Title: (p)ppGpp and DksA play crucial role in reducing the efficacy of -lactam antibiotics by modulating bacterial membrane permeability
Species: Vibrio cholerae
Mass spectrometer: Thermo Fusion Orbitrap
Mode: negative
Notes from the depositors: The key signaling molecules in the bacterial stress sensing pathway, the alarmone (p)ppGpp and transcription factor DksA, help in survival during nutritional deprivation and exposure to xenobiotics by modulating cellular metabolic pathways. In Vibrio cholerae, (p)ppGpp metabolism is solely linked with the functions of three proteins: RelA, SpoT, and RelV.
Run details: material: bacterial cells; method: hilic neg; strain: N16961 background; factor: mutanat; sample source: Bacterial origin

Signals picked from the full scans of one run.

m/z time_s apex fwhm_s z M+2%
809.5245 447 6.5e4 11 - -
784.9752 447 6.5e4 13 - -
813.9957 447 6.3e4 11 2 -
937.0010 447 6.3e4 7 - -
854.9981 447 6.0e4 11 - -
751.4821 447 5.9e4 14 - -
306.4455 447 5.6e4 14 - -
141.0168 448 1.0e8 21 1 1
223.0201 448 1.7e7 20 1 1
809.0229 448 1.7e5 9 - -
750.9808 448 1.7e5 14 - -
709.9794 448 1.5e5 14 1 -
280.9788 448 1.4e5 21 - -
873.9864 448 1.0e5 11 - -
396.9719 448 9.6e4 21 - -
920.0472 448 7.7e4 9 - -
567.9860 448 6.5e4 16 - -
702.9710 448 6.3e4 16 - -
263.0127 450 1.9e6 21 1 2
403.0002 450 8.0e5 7 - -
567.0065 450 6.4e5 9 1 5
485.0033 450 6.4e5 9 1 5
99.0062 450 6.2e5 28 - -
181.0094 450 5.5e5 23 1 -
649.0096 450 4.2e5 9 1 -
116.9723 450 3.7e5 21 - -
140.9959 450 2.5e5 9 - -
731.0127 450 2.2e5 7 1 -
672.9711 450 1.4e5 7 - -
590.9678 450 1.4e5 9 - -
754.9739 450 1.3e5 7 - -
813.0160 450 1.2e5 7 - -
524.9958 450 9.5e4 7 - -
470.9876 450 9.4e4 9 - -
836.9771 450 9.0e4 11 - -
141.0381 450 8.3e4 9 - -
918.9802 450 7.8e4 7 - -
552.9910 450 7.4e4 9 - -
306.9816 450 7.3e4 7 - -
141.1147 450 7.0e4 9 - -
634.9940 450 6.9e4 9 - -
746.9875 450 6.3e4 9 - -
705.9855 450 6.1e4 7 - -
895.0191 450 5.9e4 7 - -
328.9844 452 2.3e5 23 - -
360.9898 452 1.9e5 7 - -
442.9929 452 1.4e5 9 - -
508.9646 452 1.3e5 7 - -
238.9940 452 1.3e5 9 - -
278.9867 452 1.3e5 9 - -
426.9616 452 8.0e4 9 - -
450.9801 452 6.6e4 23 - -
142.9959 452 5.7e4 28 - -
368.9769 452 5.7e4 9 - -
246.9813 454 2.2e5 9 - -
262.9553 457 8.1e4 18 - -
125.0430 457 7.9e4 11 - -
156.9907 466 1.3e6 615 - -
158.9888 471 9.8e4 615 - -
89.0242 475 5.7e4 19 - -
157.9941 478 5.7e4 475 - -
96.9696 491 1.9e5 611 - -
121.0293 493 6.5e4 143 - -
89.0242 510 5.8e4 48 - -
145.0981 512 6.9e5 12 1 -
173.1043 517 1.5e5 12 1 -
143.1076 519 3.9e5 615 - -
127.0011 546 5.8e4 57 - -
116.9723 617 6.5e4 7 - -
116.9723 625 6.4e4 42 - -
122.0246 643 6.3e4 241 - -
116.9723 675 5.8e4 16 - -
89.0242 680 6.3e4 138 - -
116.9723 684 5.8e4 9 - -
116.9723 698 6.0e4 34 - -
116.9723 727 6.0e4 7 - -
89.0242 751 6.4e4 93 - -
116.9723 753 6.0e4 58 - -
116.9723 799 5.7e4 23 - -
132.9463 836 1.4e5 586 - -
89.0242 837 6.3e4 57 - -
116.9723 841 5.6e4 95 - -
108.9018 855 5.7e4 349 - -
201.0255 874 6.1e4 214 - -
142.9751 889 1.2e5 611 - -
122.0246 925 7.0e4 365 - -
116.9723 934 5.7e4 19 - -
116.9723 960 5.7e4 51 - -
89.0242 962 6.8e4 180 - -
217.0031 969 1.3e5 635 - -
201.0255 972 6.2e4 255 - -
166.9836 1042 1.2e5 593 - -
96.9696 1128 1.5e5 264 - -
122.0246 1140 6.7e4 143 - -
111.0198 1142 9.2e4 188 - -
89.0242 1147 6.8e4 113 - -
265.1481 1163 5.7e4 11 1 -
297.1531 1165 2.6e5 11 1 4
311.1689 1167 9.2e5 9 1 4
325.1845 1169 8.3e5 9 1 4
279.2331 1169 1.1e5 9 1 -
255.2331 1170 1.1e6 11 1 1
281.2488 1170 2.0e5 9 1 -
339.2001 1170 1.8e5 9 1 5
283.2644 1172 1.1e6 11 1 1
227.0049 1172 1.1e5 635 - -
166.9836 1176 1.5e5 145 - -
108.9018 1178 5.8e4 27 - -
134.8945 1215 6.6e4 80 - -
132.9463 1224 1.5e5 274 - -
114.9801 1227 5.8e4 90 - -
101.0606 1241 6.0e4 20 - -
134.8945 1245 5.7e4 25 - -
135.9208 1298 6.3e4 64 - -
101.0606 1302 6.6e4 55 - -
197.8079 1328 8.6e4 71 - -
195.8108 1328 6.2e4 71 - -
